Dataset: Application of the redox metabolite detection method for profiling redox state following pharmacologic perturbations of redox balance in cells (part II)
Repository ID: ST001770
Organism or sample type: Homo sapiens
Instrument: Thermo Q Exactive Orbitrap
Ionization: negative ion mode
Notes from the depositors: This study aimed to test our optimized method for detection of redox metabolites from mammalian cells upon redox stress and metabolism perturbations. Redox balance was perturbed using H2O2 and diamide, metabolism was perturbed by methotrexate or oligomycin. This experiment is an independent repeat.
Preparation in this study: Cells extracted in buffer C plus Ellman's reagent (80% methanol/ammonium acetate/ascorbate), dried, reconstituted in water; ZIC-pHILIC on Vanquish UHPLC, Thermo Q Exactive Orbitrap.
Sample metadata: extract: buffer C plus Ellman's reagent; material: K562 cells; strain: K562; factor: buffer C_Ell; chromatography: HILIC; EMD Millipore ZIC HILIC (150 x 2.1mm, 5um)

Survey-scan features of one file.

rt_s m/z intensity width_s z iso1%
658 497.055 2.2e5 11 1 18
659 519.191 1.3e5 9 - -
659 163.062 9.7e4 122 - -
659 547.222 8.8e4 12 - -
659 424.042 6.3e4 30 - -
660 425.040 2.0e5 41 - -
660 629.251 1.4e5 13 1 36
661 625.950 4.1e5 14 - -
661 182.997 2.9e5 15 - -
661 135.024 2.1e5 11 - -
661 80.965 2.1e5 17 - -
661 469.030 1.6e5 6 1 17
661 349.023 1.5e5 9 - -
661 533.206 1.2e5 17 1 28
661 536.041 1.1e5 14 1 35
661 184.002 1.0e5 9 - -
661 226.996 9.2e4 12 - -
661 647.920 7.1e4 19 - -
661 111.020 6.6e4 11 - -
661 549.939 6.3e4 22 1 51
663 328.938 1.5e5 20 - -
663 547.004 1.0e5 6 - -
663 155.000 9.6e4 11 - -
663 335.158 8.4e4 14 - -
663 426.915 7.1e4 13 - -
663 152.035 6.4e4 92 - -
663 323.029 6.3e4 15 - -
663 500.973 6.1e4 12 - -
664 272.000 4.1e5 13 - -
664 546.503 8.2e4 12 1 31
665 438.983 4.9e5 13 1 19
665 685.011 3.1e5 13 1 18
665 135.035 3.1e5 17 - -
665 536.960 2.7e5 12 1 22
665 135.026 2.5e5 13 - -
665 282.522 2.0e5 11 2 28
665 308.979 1.8e5 14 - -
665 782.989 1.1e5 13 - -
665 207.025 8.8e4 11 - -
665 271.105 7.8e4 11 - -
665 95.980 7.1e4 76 - -
665 211.001 6.4e4 13 - -
665 135.072 6.3e4 22 - -
665 406.032 6.1e4 23 - -
666 587.032 1.8e5 14 1 20
666 522.042 6.3e4 10 - -
667 289.116 9.9e5 11 1 10
667 91.022 8.8e5 61 - -
667 143.108 6.1e5 50 1 10
667 152.986 4.1e5 13 - -
667 415.037 3.8e5 17 - -
667 407.028 2.1e5 22 - -
667 565.003 1.5e5 11 - -
667 456.993 1.5e5 11 1 7
667 387.093 1.3e5 11 - -
667 273.025 1.1e5 22 - -
667 565.013 1.1e5 11 - -
667 440.999 9.3e4 12 - -
667 453.021 7.0e4 12 - -
667 309.507 6.7e4 14 - -
670 121.030 1.0e6 41 - -
670 426.955 2.6e5 34 - -
670 228.997 2.2e5 17 - -
670 304.982 2.1e5 23 - -
670 297.883 1.8e5 11 - -
670 212.003 7.7e4 9 - -
670 118.051 7.5e4 26 - -
670 104.035 7.4e4 15 - -
670 100.040 6.1e4 65 - -
671 326.974 2.5e5 16 1 11
672 189.052 3.8e5 13 - -
672 536.069 3.1e5 11 1 20
672 101.061 2.1e5 182 - -
672 742.072 1.9e5 13 - -
672 362.052 1.9e5 12 1 5
672 417.022 1.5e5 20 1 12
672 157.012 7.4e4 24 - -
672 122.025 6.2e4 89 - -
673 527.066 1.2e5 14 - -
673 332.063 7.7e4 15 - -
674 135.036 2.1e5 20 - -
674 98.967 6.5e4 30 - -
674 220.976 6.4e4 11 - -
676 523.058 3.9e5 13 1 16
676 349.055 3.5e5 17 - -
676 178.051 1.9e5 15 - -
676 574.938 7.7e4 12 - -
676 241.218 7.1e4 69 - -
676 643.020 6.9e4 13 - -
676 136.962 6.9e4 26 - -
677 467.045 6.2e5 11 1 12
678 254.991 5.1e5 13 - -
678 519.053 5.1e5 8 1 16
678 563.115 4.8e5 8 1 18
678 378.982 2.7e5 12 - -
678 476.959 2.3e5 12 1 3
678 112.988 2.0e5 9 - -
678 151.038 1.4e5 11 - -
678 199.001 1.3e5 11 - -
678 545.040 1.0e5 14 - -
678 130.033 8.6e4 11 - -
678 325.066 7.9e4 11 - -
678 306.077 7.3e4 12 - -
678 788.005 6.8e4 13 - -
678 511.106 6.4e4 11 1 36
678 766.024 6.4e4 11 - -
678 489.027 6.3e4 15 - -
678 521.019 6.2e4 11 - -
679 685.115 1.9e5 10 1 26
679 304.061 8.0e4 14 - -
679 429.088 6.7e4 12 - -
680 445.016 4.7e5 12 1 12
680 154.975 1.8e5 13 - -
680 447.064 1.4e5 15 1 23
680 372.004 1.1e5 15 - -
680 175.036 8.2e4 9 - -
680 171.066 7.3e4 94 - -
680 707.097 6.8e4 7 - -
682 489.077 7.1e5 11 1 17
683 373.101 3.0e5 12 1 14
683 135.971 2.2e5 134 - -
683 400.994 2.1e5 13 1 16
683 362.998 2.1e5 11 - -
683 399.998 7.4e4 9 - -
683 317.016 6.7e4 5 - -
683 611.077 6.5e4 9 - -
683 187.098 6.2e4 92 - -
685 241.012 7.0e5 12 1 8
685 402.012 3.1e5 16 - -
685 275.089 3.0e5 10 1 10
685 118.999 2.5e5 7 - -
685 368.060 2.4e5 12 1 9
685 241.060 2.1e5 22 - -
685 282.963 1.9e5 17 - -
685 338.989 1.4e5 15 1 13
685 745.091 1.3e5 15 - -
685 282.954 1.1e5 20 - -
685 416.954 9.5e4 11 - -
685 168.013 6.6e4 102 - -
686 370.980 6.7e5 12 1 7
687 371.539 4.3e5 12 2 27
687 219.563 4.0e5 15 2 25
687 80.965 2.1e5 39 - -
687 201.136 1.2e5 17 - -
687 361.019 1.2e5 20 - -
687 402.922 9.0e4 21 - -
687 206.968 6.5e4 28 - -
689 440.133 4.5e5 13 1 23
689 744.088 4.3e5 15 - -
689 295.886 1.8e5 40 - -
689 395.024 1.5e5 23 - -
689 289.068 8.9e4 11 - -
689 353.009 7.5e4 14 - -
689 206.031 6.5e4 15 - -
691 348.956 7.6e4 22 - -
691 538.110 6.9e4 10 - -
691 393.110 6.1e4 5 - -
693 304.945 1.2e5 21 - -
694 643.120 2.2e5 13 1 23
694 122.033 1.0e5 70 - -
694 321.055 8.1e4 12 - -
696 149.009 3.3e5 13 - -
696 532.843 6.9e4 26 - -
696 118.051 6.0e4 31 - -
698 146.046 2.8e5 13 - -
698 230.997 6.9e4 12 - -
698 102.056 6.2e4 50 - -
699 338.067 1.3e5 10 - -
700 121.030 1.0e6 17 - -
700 147.030 6.2e5 57 - -
700 465.983 2.3e5 16 1 12
700 336.888 1.8e5 25 - -
700 190.036 1.2e5 11 - -
700 434.865 1.1e5 23 - -
700 220.900 1.1e5 26 - -
700 136.962 6.2e4 28 - -
702 168.982 4.7e5 13 - -
702 201.965 9.3e4 15 - -
702 158.944 9.2e4 28 - -
702 187.025 6.8e4 13 - -
702 385.063 6.4e4 25 - -
702 122.968 6.3e4 31 - -
702 192.920 6.0e4 26 - -
704 91.022 9.3e5 22 - -
704 374.998 7.5e5 10 1 11
704 367.053 1.9e5 33 - -
704 224.916 7.2e4 20 - -
704 380.545 6.1e4 11 2 45
706 562.949 1.6e5 13 1 25
706 264.952 9.1e4 12 - -
707 334.958 8.2e5 11 1 8
707 359.003 4.0e5 10 1 9
707 236.024 2.1e5 9 1 19
707 343.008 2.1e5 11 1 12
707 205.036 2.0e5 17 - -
707 352.969 1.8e5 15 1 9
707 112.988 1.3e5 9 - -
707 244.953 1.2e5 10 - -
707 286.934 1.1e5 9 - -
707 148.965 1.0e5 11 - -
